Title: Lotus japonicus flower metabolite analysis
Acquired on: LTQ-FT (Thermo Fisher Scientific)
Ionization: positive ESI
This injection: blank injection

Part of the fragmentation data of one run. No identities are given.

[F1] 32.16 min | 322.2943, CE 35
# mz Relative
280.982 100
279.889 90
277.168 88
275.037 70
287.071 48
305.225 43
282.024 37
248.983 28
149.132 23
259.050 21
275.993 20
190.945 19
303.008 18
304.086 16
269.218 14
209.066 14
155.988 12
311.122 10
116.149 10
293.883 9
124.958 9
252.846 9
295.069 8
135.076 8
175.194 7
278.275 7
267.193 7
297.330 7
250.290 7
308.899 7
301.995 7
254.986 6
266.139 6
264.200 6
156.942 5
192.008 5

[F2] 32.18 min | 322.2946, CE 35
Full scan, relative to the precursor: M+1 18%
# mz Relative
279.970 100
277.058 83
280.903 81
305.073 73
303.060 40
249.120 40
149.040 37
276.178 34
287.068 33
304.024 32
274.961 26
277.937 23
263.060 22
285.216 18
282.057 17
266.128 17
299.779 12
235.032 12
245.154 11
132.961 10
299.137 9
193.156 9
183.222 9
156.163 8
233.080 8
261.239 8
228.208 8
209.081 7
168.998 7
254.871 7
291.248 6
125.045 6
180.226 6
191.103 6
262.065 5
239.286 5

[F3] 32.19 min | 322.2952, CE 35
# mz Relative
277.175 100
280.049 81
280.963 57
303.047 52
305.245 48
276.023 47
275.124 36
304.172 26
249.282 25
287.126 19
281.892 19
266.178 18
209.095 16
277.996 15
190.907 13
148.968 13
193.048 12
278.987 11
263.122 10
113.122 9
173.191 8
292.173 7
175.175 7
294.986 7
267.086 6
231.089 6
269.255 6
252.978 5
158.975 5
248.193 5
245.186 4
183.102 4
301.041 4
288.941 4
125.031 4
234.890 4

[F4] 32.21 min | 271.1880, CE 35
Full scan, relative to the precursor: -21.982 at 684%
# mz Relative
230.996 100
253.057 42
225.091 32
229.134 29
229.964 26
252.037 12
239.183 11
135.042 10
254.215 8
227.287 7
228.282 6
211.065 6
213.165 5
255.063 5
247.718 4
130.064 4
199.088 4
141.119 4
203.141 4
234.241 3
193.047 3
214.050 3
238.212 3
197.226 2
207.939 2
161.150 2
123.998 2
206.908 2
187.109 2
236.030 2
212.151 2
127.018 1
112.132 1
240.166 1
257.034 1
155.128 1

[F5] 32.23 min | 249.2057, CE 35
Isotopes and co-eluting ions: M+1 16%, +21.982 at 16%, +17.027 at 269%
# mz Relative
173.012 100
115.012 28
117.122 11
174.099 10
174.954 6
101.082 5
231.056 4
116.046 2
133.106 1
118.124 1
190.959 1

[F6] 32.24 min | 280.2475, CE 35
# mz Relative
204.845 100
149.066 35
235.170 24
233.069 18
234.270 11
249.213 10
262.896 10
167.081 10
201.050 7
205.952 7
240.009 5
265.038 5
261.135 4
251.135 4
236.055 4
238.060 3
253.027 3
238.901 2
150.007 2
259.976 2
223.176 2
143.836 2
201.999 1
207.032 1
237.067 1
217.105 1

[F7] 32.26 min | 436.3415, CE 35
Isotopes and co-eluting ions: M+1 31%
# mz Relative
390.962 100
149.151 3
279.014 2
260.745 1

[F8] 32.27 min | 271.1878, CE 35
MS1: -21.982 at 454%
# mz Relative
230.877 100
225.103 32
253.137 27
229.033 26
229.821 24
252.242 23
239.144 12
254.191 9
227.063 8
248.731 7
226.167 7
247.976 5
135.102 5
211.049 4
216.229 4
242.853 4
234.117 4
223.878 4
215.203 3
133.063 2
213.173 2
141.070 2
246.809 2
236.023 2
171.146 2
179.062 2
186.196 2
217.262 2
214.211 2
188.797 2
168.147 1
103.051 1
202.932 1
244.027 1
209.110 1
184.099 1

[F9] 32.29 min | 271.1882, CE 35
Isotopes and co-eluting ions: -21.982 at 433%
# mz Relative
230.960 100
253.062 31
229.072 24
225.154 19
230.129 19
239.115 11
254.103 8
226.169 7
224.231 7
248.868 7
210.963 7
227.137 6
141.164 5
235.289 5
255.165 5
243.136 4
240.302 4
135.157 3
242.212 3
171.088 3
195.247 2
187.065 2
250.906 2
116.017 2
192.828 2
127.057 2
248.245 2
199.061 1
207.059 1
119.100 1
214.117 1
215.108 1
153.840 1
133.145 1
104.137 1

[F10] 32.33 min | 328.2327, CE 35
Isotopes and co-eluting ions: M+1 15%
# mz Relative
283.142 100
284.149 14
285.200 2

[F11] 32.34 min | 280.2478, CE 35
# mz Relative
204.817 100
149.085 33
235.014 18
233.134 14
249.127 11
234.024 11
205.898 8
167.008 7
265.108 6
201.257 5
237.911 5
262.190 4
238.930 4
263.131 4
261.229 4
239.855 3
250.832 2
192.976 2
150.111 2
202.234 2
159.026 1
84.868 1
253.125 1
251.986 1
219.149 1
257.124 1
225.220 1
245.200 1
236.099 1

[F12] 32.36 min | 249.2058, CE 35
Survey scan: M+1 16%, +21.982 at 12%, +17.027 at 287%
# mz Relative
173.064 100
115.022 29
174.109 8
175.019 6
100.997 6
231.007 5
133.030 2
191.224 1
159.108 1

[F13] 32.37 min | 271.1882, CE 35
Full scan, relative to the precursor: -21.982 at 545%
# mz Relative
230.901 100
253.208 60
228.939 32
224.965 28
230.096 27
239.126 25
224.143 14
248.788 10
227.156 10
185.970 7
255.162 7
234.190 7
228.025 5
135.057 5
200.767 5
209.129 4
211.059 4
165.098 4
253.955 3
141.081 3
171.109 3
225.829 3
178.220 3
196.176 3
247.922 3
193.046 2
240.264 2
157.940 2
256.205 2
167.039 2
177.179 2
189.095 2
203.098 1
157.051 1
243.942 1
187.170 1

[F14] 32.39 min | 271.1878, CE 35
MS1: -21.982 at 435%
# mz Relative
231.004 100
225.138 25
230.044 24
253.070 23
229.009 17
239.144 13
248.780 10
226.284 7
135.102 7
253.960 7
251.949 5
242.128 5
123.105 5
224.030 4
139.932 3
198.071 3
228.089 3
213.164 3
234.097 3
211.124 3
240.208 2
127.014 2
247.727 2
255.169 2
194.231 2
188.101 2
209.215 2
193.015 2
174.127 2
141.116 2
160.103 1
172.191 1
145.065 1

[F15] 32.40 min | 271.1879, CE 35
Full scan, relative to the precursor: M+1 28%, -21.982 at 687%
# mz Relative
230.972 100
253.177 41
229.059 27
225.177 25
230.023 24
239.259 18
252.186 14
227.252 10
135.039 6
211.023 6
226.092 5
235.093 5
244.166 5
187.024 4
240.912 3
247.160 3
228.118 3
141.048 3
130.157 3
233.243 3
197.014 2
173.063 2
184.964 2
117.964 2
209.132 2
257.261 2
242.211 2
159.085 2
171.192 2
168.840 2
102.913 2
214.062 2
193.016 2
211.994 1
208.045 1
245.059 1

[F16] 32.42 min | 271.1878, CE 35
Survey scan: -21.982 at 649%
# mz Relative
231.018 100
253.123 32
239.233 24
228.998 22
225.016 19
229.954 16
252.297 14
135.063 10
214.265 6
224.095 6
253.978 6
235.046 4
161.922 3
197.135 3
243.121 3
198.799 3
139.908 3
211.111 3
251.117 3
171.041 2
227.252 2
249.894 2
240.048 2
207.234 2
202.819 2
200.120 2
212.992 2
228.052 2
233.180 2
94.030 1
246.722 1
143.985 1
149.083 1

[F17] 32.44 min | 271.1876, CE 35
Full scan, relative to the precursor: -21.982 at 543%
# mz Relative
231.021 100
225.144 53
253.212 39
229.054 34
229.962 18
246.765 16
239.066 14
248.219 11
224.052 10
226.254 9
211.236 7
158.201 7
248.985 7
135.109 7
130.153 6
227.078 5
237.013 5
254.210 5
207.146 5
151.026 4
242.306 4
156.121 3
192.921 3
159.203 3
214.110 2
215.169 2
155.114 2
87.969 2
264.735 2
168.109 2
183.060 2
133.897 2
103.064 2
187.204 2
148.996 2
121.985 2

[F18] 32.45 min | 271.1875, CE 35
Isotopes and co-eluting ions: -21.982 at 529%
# mz Relative
230.998 100
253.019 26
225.110 22
239.273 18
230.045 17
229.134 15
254.214 10
227.236 10
255.180 9
235.083 7
248.764 6
135.117 6
223.816 4
251.785 3
248.086 3
211.208 3
215.123 3
241.950 3
188.784 2
209.125 2
171.067 2
185.014 2
243.143 2
246.965 2
213.214 2
177.032 2
138.044 1
179.144 1
200.107 1
175.226 1
187.230 1
197.177 1
108.046 1
144.079 1
151.195 1
85.090 1

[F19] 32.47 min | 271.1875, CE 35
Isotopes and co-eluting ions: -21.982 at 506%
# mz Relative
231.016 100
253.097 53
229.075 28
225.206 24
229.940 22
239.230 16
248.746 12
227.141 10
251.717 6
247.840 6
271.191 5
253.868 5
127.168 5
243.876 5
209.052 3
169.942 3
199.145 3
227.952 2
157.204 2
95.128 2
215.836 2
172.100 2
240.076 2
188.887 2
241.941 2
190.038 2
169.042 1
217.175 1
140.990 1
192.823 1
247.046 1
245.734 1
213.123 1

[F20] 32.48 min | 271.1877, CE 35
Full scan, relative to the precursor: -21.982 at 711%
# mz Relative
230.875 100
229.938 27
253.263 25
225.191 24
228.977 19
239.131 14
135.110 9
192.820 7
214.087 6
203.210 5
227.898 5
255.187 5
246.999 5
254.183 5
158.969 5
179.063 4
235.268 4
97.007 3
244.963 3
158.197 3
171.151 3
240.022 3
226.991 2
211.199 2
127.043 2
168.845 2
242.066 2
212.210 2
201.079 1
243.110 1
125.971 1
173.110 1
251.115 1
223.064 1
200.095 1
133.072 1

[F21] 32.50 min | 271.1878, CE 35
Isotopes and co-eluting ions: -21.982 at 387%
# mz Relative
230.996 100
230.033 40
253.085 38
228.919 29
225.039 25
239.220 19
211.111 6
248.971 6
255.067 5
254.136 5
127.069 5
135.096 5
223.940 4
227.245 4
203.097 3
235.068 3
215.077 3
240.258 3
246.021 3
158.032 2
176.067 2
156.022 2
146.955 2
213.241 2
209.145 2
169.176 2
234.172 2
207.209 1
137.854 1
137.096 1
256.970 1
131.102 1

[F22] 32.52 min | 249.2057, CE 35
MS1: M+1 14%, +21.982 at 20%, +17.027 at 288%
# mz Relative
173.011 100
114.972 33
117.144 11
174.111 10
101.136 6
175.104 6
230.969 5
116.051 2

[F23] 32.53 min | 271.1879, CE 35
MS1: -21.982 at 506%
# mz Relative
230.886 100
253.135 34
230.018 25
225.174 20
239.108 12
229.132 10
226.177 10
126.953 6
254.085 5
211.016 5
203.117 4
252.189 4
255.269 4
197.163 3
248.986 3
191.871 2
224.172 2
221.208 2
212.826 2
235.139 2
155.021 2
243.026 2
93.125 2
147.076 2
246.821 2
201.053 2
214.250 2
193.231 1
170.047 1
161.077 1
222.780 1
178.083 1
228.290 1
189.144 1

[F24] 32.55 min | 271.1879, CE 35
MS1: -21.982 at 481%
# mz Relative
230.989 100
253.201 38
225.106 26
229.987 25
239.208 21
229.036 19
134.975 13
224.264 8
254.184 8
227.893 6
173.863 5
201.176 5
212.972 5
252.165 4
203.187 4
175.201 3
185.153 3
235.030 2
126.976 2
193.195 2
220.966 2
199.052 2
151.176 2
213.990 2
196.191 1
200.052 1
187.094 1
161.011 1
227.151 1

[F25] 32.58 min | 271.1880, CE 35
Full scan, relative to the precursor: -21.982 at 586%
# mz Relative
230.986 100
230.249 48
225.164 35
253.161 26
229.049 14
135.078 13
239.178 12
226.119 9
247.960 8
255.165 8
248.869 7
126.999 6
254.248 6
224.253 5
211.162 5
251.777 4
235.179 4
137.009 3
244.006 3
110.072 3
192.970 3
238.215 3
209.994 2
171.079 2
178.053 2
123.951 2
226.888 2
172.159 2
186.965 2
243.256 2
250.973 2
203.104 2
197.224 2
167.068 1
207.030 1
208.976 1

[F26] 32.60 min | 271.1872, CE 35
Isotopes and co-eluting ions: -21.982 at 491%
# mz Relative
230.993 100
253.116 87
230.011 52
239.120 46
224.949 44
229.143 33
135.121 27
254.293 17
226.098 17
252.248 15
226.961 14
248.773 11
247.807 10
243.020 8
202.936 8
159.015 6
233.760 5
132.909 5
242.151 5
245.092 5
189.012 4
173.939 4
265.964 4
187.192 4
127.041 3
240.175 3
235.288 3
201.235 3
261.124 2
109.121 2
207.246 2
219.201 2
170.138 2
250.286 2
183.152 1
257.319 1

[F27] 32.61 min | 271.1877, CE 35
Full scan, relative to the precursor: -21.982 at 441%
# mz Relative
230.901 100
252.892 47
225.189 36
228.989 30
229.984 28
239.087 26
134.963 11
248.948 11
271.186 10
213.209 9
254.168 8
227.168 7
226.169 6
130.092 4
211.077 4
248.044 4
212.120 4
214.988 4
240.283 3
189.190 3
255.204 3
213.994 3
172.049 3
203.042 3
209.092 2
158.193 2
250.029 2
142.171 2
143.860 2
160.936 2
235.262 2
231.988 2
224.248 1
150.965 1
181.209 1
246.803 1

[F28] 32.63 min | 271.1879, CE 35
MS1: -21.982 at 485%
# mz Relative
230.988 100
253.214 44
230.030 34
229.042 21
239.212 19
225.070 13
226.200 10
224.131 8
252.086 6
235.015 6
203.863 6
135.089 5
244.979 4
256.202 4
254.300 4
248.760 4
211.139 4
227.038 4
236.214 3
191.224 2
197.869 2
228.268 2
242.135 2
222.832 2
234.038 2
213.207 2
255.157 1
163.142 1
123.144 1
99.007 1
130.156 1

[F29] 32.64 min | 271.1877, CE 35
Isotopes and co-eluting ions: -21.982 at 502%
# mz Relative
230.982 100
253.203 32
225.067 28
230.002 25
229.024 21
239.303 15
135.092 14
254.108 9
193.028 8
247.834 8
226.276 8
197.199 6
207.025 6
255.087 6
235.090 6
127.095 4
211.113 4
227.215 4
199.235 4
217.124 4
240.048 3
184.036 3
212.251 2
256.066 2
163.144 2
213.073 2
208.203 1
214.947 1

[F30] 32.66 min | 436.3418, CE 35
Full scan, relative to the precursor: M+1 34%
# mz Relative
391.020 100
392.005 25
390.409 10
149.177 2
278.990 1
259.931 1
